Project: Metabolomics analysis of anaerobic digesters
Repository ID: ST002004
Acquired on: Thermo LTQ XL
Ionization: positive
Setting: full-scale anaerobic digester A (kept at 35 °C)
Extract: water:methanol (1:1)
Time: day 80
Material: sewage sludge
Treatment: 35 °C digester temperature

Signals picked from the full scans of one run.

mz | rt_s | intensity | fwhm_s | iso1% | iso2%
325.069 | 1362 | 1.0e4 | 8 | - | -
164.128 | 1362 | 9.6e3 | 14 | - | -
356.352 | 1362 | 8.9e3 | 21 | - | -
328.321 | 1362 | 8.8e3 | 16 | - | -
182.031 | 1362 | 8.6e3 | 11 | - | -
463.305 | 1362 | 8.1e3 | 6 | - | -
164.115 | 1362 | 3.8e4 | 28 | - | -
609.175 | 1362 | 8.3e3 | 19 | - | -
64.015 | 1363 | 2.8e5 | 14 | - | -
146.093 | 1363 | 2.4e4 | 13 | - | -
83.060 | 1363 | 1.2e4 | 19 | - | -
459.351 | 1363 | 8.3e3 | 4 | - | -
164.132 | 1363 | 7.4e3 | 9 | - | -
117.113 | 1364 | 4.0e4 | 20 | - | -
372.347 | 1364 | 1.1e4 | 14 | - | -
164.096 | 1365 | 9.4e3 | 14 | - | -
164.091 | 1365 | 8.5e3 | 16 | - | -
165.109 | 1366 | 2.8e5 | 5 | - | -
400.000 | 1366 | 8.0e3 | 9 | - | -
482.404 | 1366 | 7.3e3 | 19 | - | -
123.091 | 1367 | 3.7e5 | 7 | 4 | -
286.106 | 1367 | 1.2e4 | 17 | - | -
267.172 | 1367 | 8.6e3 | 47 | - | -
105.042 | 1368 | 1.1e4 | 19 | - | -
546.398 | 1368 | 1.0e4 | 15 | - | -
415.324 | 1368 | 7.9e3 | 16 | - | -
79.029 | 1368 | 7.4e3 | 23 | - | -
247.210 | 1369 | 8.8e3 | 9 | - | -
165.109 | 1370 | 2.9e5 | 5 | - | -
268.103 | 1370 | 1.8e4 | 5 | - | -
286.107 | 1370 | 1.5e4 | 15 | - | -
60.044 | 1371 | 3.6e5 | 5 | - | -
146.980 | 1371 | 7.7e3 | 18 | - | -
77.071 | 1374 | 1.2e4 | 8 | - | -
166.116 | 1374 | 9.8e3 | 37 | - | -
503.376 | 1374 | 8.4e3 | 17 | - | -
207.159 | 1374 | 8.2e3 | 10 | - | -
268.097 | 1375 | 1.7e4 | 8 | - | -
262.201 | 1375 | 7.9e3 | 5 | - | -
274.273 | 1378 | 1.5e4 | 22 | - | -
130.058 | 1378 | 7.3e3 | 15 | - | -
120.966 | 1379 | 1.7e4 | 26 | - | -
164.079 | 1380 | 1.5e4 | 11 | - | -
567.329 | 1380 | 9.5e3 | 7 | - | -
281.188 | 1380 | 9.1e3 | 37 | - | -
378.321 | 1380 | 9.1e3 | 35 | - | -
114.892 | 1380 | 7.8e3 | 22 | - | -
246.206 | 1381 | 4.6e4 | 224 | - | -
146.094 | 1381 | 1.8e4 | 13 | - | -
164.127 | 1381 | 8.1e3 | 5 | - | -
287.116 | 1382 | 9.0e4 | 71 | - | -
64.015 | 1383 | 2.3e5 | 5 | - | -
178.125 | 1383 | 1.8e4 | 23 | - | -
61.047 | 1383 | 9.2e3 | 10 | - | -
459.350 | 1383 | 8.4e3 | 22 | - | -
118.086 | 1384 | 9.4e4 | 25 | - | -
286.107 | 1385 | 1.3e4 | 14 | - | -
370.332 | 1385 | 8.0e3 | 6 | - | -
81.987 | 1386 | 2.3e4 | 13 | - | -
60.044 | 1387 | 3.1e5 | 5 | - | -
326.067 | 1387 | 1.2e4 | 18 | - | -
286.106 | 1387 | 1.1e4 | 11 | - | -
60.044 | 1388 | 3.5e5 | 8 | - | -
64.015 | 1389 | 2.1e5 | 4 | - | -
181.028 | 1390 | 8.5e4 | 46 | 6 | -
325.072 | 1390 | 1.5e4 | 13 | - | -
286.123 | 1390 | 1.0e4 | 18 | - | -
164.124 | 1390 | 9.1e3 | 18 | - | -
163.968 | 1391 | 1.3e4 | 32 | - | -
165.965 | 1391 | 7.2e3 | 15 | - | -
114.091 | 1391 | 1.6e4 | 40 | - | -
81.044 | 1391 | 1.4e4 | 3 | - | -
140.001 | 1392 | 5.6e4 | 43 | - | -
112.895 | 1392 | 2.3e4 | 42 | - | -
286.108 | 1392 | 1.2e4 | 10 | - | -
247.209 | 1394 | 7.4e3 | 17 | - | -
224.128 | 1395 | 1.0e4 | 3 | - | -
370.331 | 1395 | 7.4e3 | 21 | - | -
158.012 | 1396 | 1.2e4 | 25 | - | -
222.163 | 1397 | 1.2e4 | 19 | - | -
64.015 | 1398 | 2.4e5 | 14 | - | -
105.042 | 1398 | 1.2e4 | 6 | - | -
96.921 | 1398 | 9.5e3 | 48 | - | -
263.178 | 1399 | 8.9e3 | 15 | - | -
415.324 | 1400 | 7.6e3 | 35 | - | -
123.091 | 1403 | 2.7e5 | 19 | - | -
503.376 | 1404 | 7.5e3 | 22 | - | -
325.072 | 1406 | 1.4e4 | 17 | - | -
164.140 | 1407 | 1.6e4 | 18 | - | -
146.099 | 1407 | 7.5e3 | 7 | - | -
64.015 | 1408 | 2.3e5 | 5 | - | -
164.079 | 1408 | 1.4e4 | 34 | - | -
288.117 | 1408 | 1.0e4 | 23 | - | -
199.180 | 1408 | 1.0e4 | 32 | - | -
81.044 | 1411 | 8.8e3 | 35 | - | -
164.122 | 1411 | 8.4e3 | 13 | - | -
114.893 | 1411 | 7.4e3 | 15 | - | -
165.109 | 1412 | 2.5e5 | 6 | - | -
118.086 | 1412 | 1.1e5 | 34 | - | -
164.093 | 1412 | 9.5e3 | 5 | - | -
